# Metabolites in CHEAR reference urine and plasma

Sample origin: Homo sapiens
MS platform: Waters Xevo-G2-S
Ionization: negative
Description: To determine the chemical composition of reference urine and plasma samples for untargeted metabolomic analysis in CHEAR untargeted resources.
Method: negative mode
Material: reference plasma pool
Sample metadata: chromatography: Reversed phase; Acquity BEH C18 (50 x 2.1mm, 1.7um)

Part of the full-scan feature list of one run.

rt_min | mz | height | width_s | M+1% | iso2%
2.82 | 582.507 | 3.7e3 | 6 | - | -
2.82 | 284.780 | 3.0e3 | 10 | - | -
2.84 | 776.272 | 1.4e4 | 7 | - | -
2.84 | 1080.032 | 1.3e4 | 7 | 47 | -
2.84 | 967.124 | 1.2e4 | 6 | - | -
2.84 | 560.468 | 1.0e4 | 7 | - | -
2.84 | 850.238 | 9.6e3 | 6 | - | -
2.84 | 1151.918 | 9.0e3 | 6 | - | -
2.84 | 783.268 | 7.5e3 | 6 | - | -
2.84 | 638.413 | 7.4e3 | 5 | - | -
2.84 | 1084.018 | 5.4e3 | 5 | - | -
2.84 | 981.171 | 4.4e3 | 8 | - | -
2.84 | 983.134 | 4.3e3 | 6 | - | -
2.84 | 1001.064 | 3.7e3 | 7 | - | -
2.84 | 552.479 | 3.6e3 | 8 | - | -
2.86 | 712.531 | 7.2e3 | 8 | - | -
2.86 | 600.638 | 4.8e3 | 7 | - | -
2.86 | 981.129 | 3.2e3 | 8 | - | -
2.86 | 1102.088 | 2.1e3 | 7 | - | -
2.87 | 526.705 | 8.2e3 | 6 | - | -
2.87 | 716.530 | 5.4e3 | 8 | - | -
2.87 | 524.708 | 5.2e3 | 7 | - | -
2.87 | 985.172 | 4.1e3 | 6 | - | -
2.87 | 983.172 | 3.9e3 | 7 | - | -
2.87 | 1160.134 | 2.4e3 | 4 | - | -
2.89 | 712.509 | 5.8e3 | 6 | - | -
2.89 | 640.569 | 5.6e3 | 9 | - | -
2.89 | 642.599 | 4.9e3 | 9 | - | -
2.89 | 1064.126 | 3.9e3 | 7 | - | -
2.89 | 862.397 | 3.5e3 | 5 | - | -
2.89 | 972.199 | 2.4e3 | 5 | - | -
2.91 | 714.518 | 8.5e3 | 7 | - | -
2.94 | 196.811 | 1.2e4 | 3 | - | -
2.94 | 158.847 | 1.0e4 | 4 | - | -
2.94 | 217.030 | 1.0e4 | 6 | - | -
2.94 | 200.805 | 8.2e3 | 4 | - | -
2.94 | 166.833 | 6.6e3 | 3 | - | -
2.97 | 982.297 | 4.1e3 | 7 | - | -
2.97 | 1038.242 | 3.5e3 | 6 | - | -
2.99 | 848.404 | 1.1e4 | 7 | - | -
2.99 | 1061.234 | 9.8e3 | 7 | - | -
2.99 | 450.709 | 9.5e3 | 8 | - | -
2.99 | 884.334 | 8.1e3 | 7 | - | -
2.99 | 684.535 | 7.5e3 | 7 | - | -
2.99 | 735.443 | 7.4e3 | 5 | - | -
2.99 | 1036.284 | 7.1e3 | 7 | - | -
2.99 | 737.441 | 6.2e3 | 7 | - | -
2.99 | 1120.174 | 4.9e3 | 10 | - | -
3.01 | 1084.228 | 1.4e4 | 7 | - | -
3.01 | 1034.268 | 1.4e4 | 6 | - | -
3.01 | 614.558 | 1.2e4 | 6 | - | -
3.01 | 1056.244 | 1.2e4 | 7 | - | -
3.01 | 1058.254 | 9.7e3 | 7 | - | -
3.01 | 879.366 | 9.0e3 | 7 | - | -
3.01 | 999.251 | 8.3e3 | 7 | - | -
3.01 | 858.351 | 8.3e3 | 6 | - | -
3.01 | 645.536 | 8.0e3 | 4 | - | -
3.01 | 1092.224 | 7.6e3 | 5 | - | -
3.01 | 1087.186 | 7.3e3 | 6 | - | -
3.01 | 1119.213 | 6.9e3 | 4 | - | -
3.01 | 1091.206 | 6.3e3 | 7 | - | -
3.01 | 1094.223 | 5.8e3 | 7 | - | -
3.01 | 672.523 | 5.7e3 | 6 | - | -
3.01 | 1084.178 | 5.1e3 | 6 | - | -
3.01 | 450.661 | 4.7e3 | 7 | - | -
3.01 | 744.459 | 4.3e3 | 4 | - | -
3.01 | 802.390 | 4.3e3 | 6 | - | -
3.01 | 1174.114 | 3.9e3 | 6 | - | -
3.01 | 937.341 | 3.9e3 | 4 | - | -
3.01 | 1172.125 | 3.3e3 | 6 | - | -
3.02 | 590.569 | 1.4e4 | 6 | - | -
3.02 | 388.712 | 1.4e4 | 7 | - | -
3.02 | 628.575 | 1.4e4 | 7 | - | -
3.02 | 508.623 | 1.3e4 | 7 | - | -
3.02 | 154.880 | 1.2e4 | 8 | - | -
3.02 | 96.922 | 1.2e4 | 8 | - | -
3.02 | 828.409 | 1.1e4 | 7 | - | -
3.02 | 382.722 | 1.1e4 | 7 | - | -
3.02 | 706.490 | 1.0e4 | 5 | - | -
3.02 | 1001.245 | 8.1e3 | 6 | - | -
3.02 | 572.613 | 8.1e3 | 6 | - | -
3.02 | 860.371 | 7.6e3 | 7 | - | -
3.02 | 906.352 | 6.2e3 | 7 | - | -
3.02 | 708.498 | 6.2e3 | 6 | - | -
3.02 | 1031.222 | 6.1e3 | 5 | - | -
3.02 | 709.490 | 5.9e3 | 4 | - | -
3.02 | 917.341 | 5.6e3 | 4 | - | -
3.02 | 626.529 | 5.5e3 | 5 | - | -
3.02 | 733.481 | 5.3e3 | 6 | - | -
3.02 | 733.452 | 4.6e3 | 5 | - | -
3.02 | 1116.162 | 4.3e3 | 6 | - | -
3.02 | 1114.166 | 4.0e3 | 5 | - | -
3.02 | 878.380 | 3.6e3 | 5 | - | -
3.04 | 939.326 | 1.4e4 | 7 | - | -
3.04 | 739.464 | 1.3e4 | 5 | - | -
3.04 | 628.581 | 1.2e4 | 8 | - | -
3.04 | 1000.255 | 1.1e4 | 7 | - | -
3.04 | 588.575 | 1.0e4 | 4 | - | -
3.04 | 214.836 | 9.8e3 | 7 | - | -
3.04 | 1143.177 | 9.5e3 | 6 | - | -
